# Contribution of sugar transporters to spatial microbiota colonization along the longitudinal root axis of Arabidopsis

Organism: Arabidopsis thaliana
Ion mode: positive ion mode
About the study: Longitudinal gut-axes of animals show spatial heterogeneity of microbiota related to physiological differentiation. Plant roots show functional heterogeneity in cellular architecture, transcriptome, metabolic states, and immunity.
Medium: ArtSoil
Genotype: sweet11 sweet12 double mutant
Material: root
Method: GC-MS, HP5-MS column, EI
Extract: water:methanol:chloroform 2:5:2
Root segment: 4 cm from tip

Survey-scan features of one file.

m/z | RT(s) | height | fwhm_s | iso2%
217.1 | 895 | 2.9e4 | 2 | -
129.0 | 895 | 1.3e4 | 3 | -
157.0 | 895 | 1.2e4 | 2 | 13
133.0 | 895 | 1.2e4 | 3 | -
117.0 | 895 | 1.0e4 | 3 | -
218.1 | 897 | 3.9e4 | 2 | 8
191.1 | 920 | 1.1e4 | 2 | 13
217.1 | 920 | 1.0e4 | 3 | -
204.1 | 920 | 2.1e4 | 2 | -
293.2 | 926 | 4.3e4 | 2 | 7
117.0 | 932 | 1.2e4 | 3 | -
286.2 | 932 | 9.4e3 | 2 | 8
292.1 | 933 | 1.8e4 | 2 | 19
205.1 | 933 | 1.0e4 | 2 | -
217.1 | 933 | 1.4e4 | 3 | 15
319.1 | 933 | 1.2e4 | 2 | 18
305.1 | 933 | 8.6e3 | 2 | -
73.1 | 938 | 2.1e5 | 2 | -
75.0 | 938 | 1.6e5 | 2 | 8
129.0 | 938 | 1.4e5 | 2 | -
131.0 | 938 | 5.9e4 | 2 | -
69.1 | 938 | 3.2e4 | 2 | -
83.1 | 938 | 1.7e4 | 2 | -
97.1 | 938 | 1.6e4 | 2 | -
185.1 | 938 | 1.5e4 | 2 | -
98.1 | 938 | 1.4e4 | 2 | -
67.0 | 938 | 1.1e4 | 2 | -
171.1 | 938 | 9.4e3 | 2 | -
61.0 | 938 | 8.8e3 | 2 | 8
72.1 | 938 | 8.4e3 | 2 | -
313.2 | 938 | 4.6e5 | 2 | 7
117.0 | 938 | 3.6e5 | 2 | 5
132.0 | 938 | 1.9e5 | 2 | -
145.1 | 938 | 1.2e5 | 2 | -
201.1 | 938 | 4.3e4 | 2 | 6
328.3 | 938 | 4.3e4 | 2 | 7
133.0 | 938 | 4.0e4 | 2 | -
285.2 | 938 | 2.6e4 | 2 | 8
269.2 | 938 | 2.5e4 | 2 | 28
116.1 | 938 | 2.0e4 | 2 | -
